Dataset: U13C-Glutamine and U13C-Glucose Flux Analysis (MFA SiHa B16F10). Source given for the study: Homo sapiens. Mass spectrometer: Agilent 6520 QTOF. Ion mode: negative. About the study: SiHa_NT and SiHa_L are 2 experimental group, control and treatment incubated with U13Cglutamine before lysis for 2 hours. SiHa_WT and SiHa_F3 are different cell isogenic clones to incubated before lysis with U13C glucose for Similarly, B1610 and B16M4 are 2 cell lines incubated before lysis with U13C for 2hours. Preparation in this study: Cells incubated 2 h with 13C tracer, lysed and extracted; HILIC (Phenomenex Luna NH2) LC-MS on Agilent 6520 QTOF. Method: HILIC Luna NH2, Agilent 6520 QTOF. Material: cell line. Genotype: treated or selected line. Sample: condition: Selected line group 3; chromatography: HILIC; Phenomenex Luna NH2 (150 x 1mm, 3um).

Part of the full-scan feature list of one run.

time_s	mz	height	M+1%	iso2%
993	264.037	1.9e3	-	-
993	386.035	1.6e3	-	-
993	130.087	1.1e3	-	-
993	187.011	1.1e3	-	-
993	295.056	9.9e2	-	-
994	290.869	2.8e3	-	-
994	236.865	1.1e3	-	-
994	232.009	1.1e3	-	-
995	145.014	2.7e3	-	-
995	147.023	1.8e3	-	-
995	134.971	1.7e3	-	-
995	115.003	1.1e3	-	-
996	141.016	3.1e3	-	-
996	292.889	2.9e3	25	-
996	350.843	1.4e3	-	-
996	146.034	1.0e3	-	-
996	396.860	1.0e3	-	-
997	208.936	1.8e3	-	-
997	304.063	1.7e3	-	-
997	184.002	1.5e3	-	-
997	286.912	1.5e3	-	-
997	236.024	1.3e3	-	-
998	122.028	1.1e3	-	-
999	271.099	1.3e3	-	-
999	235.182	1.0e3	-	-
999	233.046	9.7e2	-	-
1001	165.020	3.3e3	-	-
1001	121.030	3.2e3	-	-
1001	346.055	3.1e3	-	-
1001	233.924	1.7e3	-	-
1001	214.911	1.2e3	-	-
1002	405.154	1.3e3	-	-
1002	255.232	1.2e3	-	-
1002	240.877	9.9e2	-	-
1003	124.007	1.3e3	-	-
1003	196.992	1.2e3	-	-
1003	146.029	1.0e3	-	-
1003	116.072	1.0e3	-	-
1004	194.933	3.6e3	-	-
1004	292.891	3.2e3	-	-
1004	196.909	1.5e3	-	-
1004	173.077	1.2e3	-	-
1004	475.301	1.0e3	49	-
1004	208.070	1.0e3	-	-
1005	212.911	1.6e3	-	-
1005	271.097	1.4e3	-	-
1005	230.861	1.2e3	-	-
1006	405.159	1.5e3	-	-
1006	254.883	1.5e3	-	-
1007	247.044	1.9e3	-	-
1007	208.071	1.2e3	-	-
1007	473.287	1.1e3	-	-
1008	601.322	1.4e3	57	-
1008	235.179	1.1e3	-	-
1009	194.937	3.7e3	-	-
1009	449.289	1.5e3	-	-
1010	204.913	3.6e3	-	-
1010	253.022	1.8e3	21	-
1010	275.105	1.3e3	-	-
1010	240.873	1.1e3	-	-
1010	195.905	9.9e2	-	-
1011	177.037	1.6e3	-	-
1011	188.935	1.4e3	-	-
1011	432.263	1.1e3	-	-
1011	260.884	9.8e2	-	-
1012	270.877	2.5e3	-	-
1012	610.085	1.8e3	-	-
1012	588.074	1.7e3	-	-
1012	156.985	1.5e3	-	-
1012	270.928	1.5e3	-	-
1012	672.082	1.4e3	-	-
1012	459.305	1.0e3	-	-
1013	192.069	1.2e3	-	-
1013	594.094	1.1e3	-	-
1014	176.045	2.8e3	-	-
1014	254.960	1.2e3	-	-
1014	173.078	1.0e3	-	-
1015	655.107	2.6e3	33	-
1015	693.063	2.0e3	-	-
1015	461.289	1.2e3	-	-
1015	711.039	1.2e3	-	-
1015	193.056	1.2e3	-	-
1015	285.046	1.1e3	-	-
1015	276.859	1.0e3	-	-
1016	188.903	2.8e3	-	-
1016	248.871	1.9e3	-	-
1016	192.955	1.6e3	-	-
1016	196.994	1.3e3	-	-
1016	688.055	1.3e3	-	-
1016	233.047	1.1e3	-	-
1017	344.032	3.3e3	-	-
1017	573.115	1.7e3	48	-
1017	725.012	1.6e3	37	-
1017	286.908	1.1e3	-	-
1019	212.910	1.8e3	-	-
1019	366.015	1.3e3	-	-
1019	489.279	1.1e3	-	-
1019	653.102	1.0e3	-	-
1019	202.055	9.8e2	-	-
1020	709.037	2.8e3	34	-
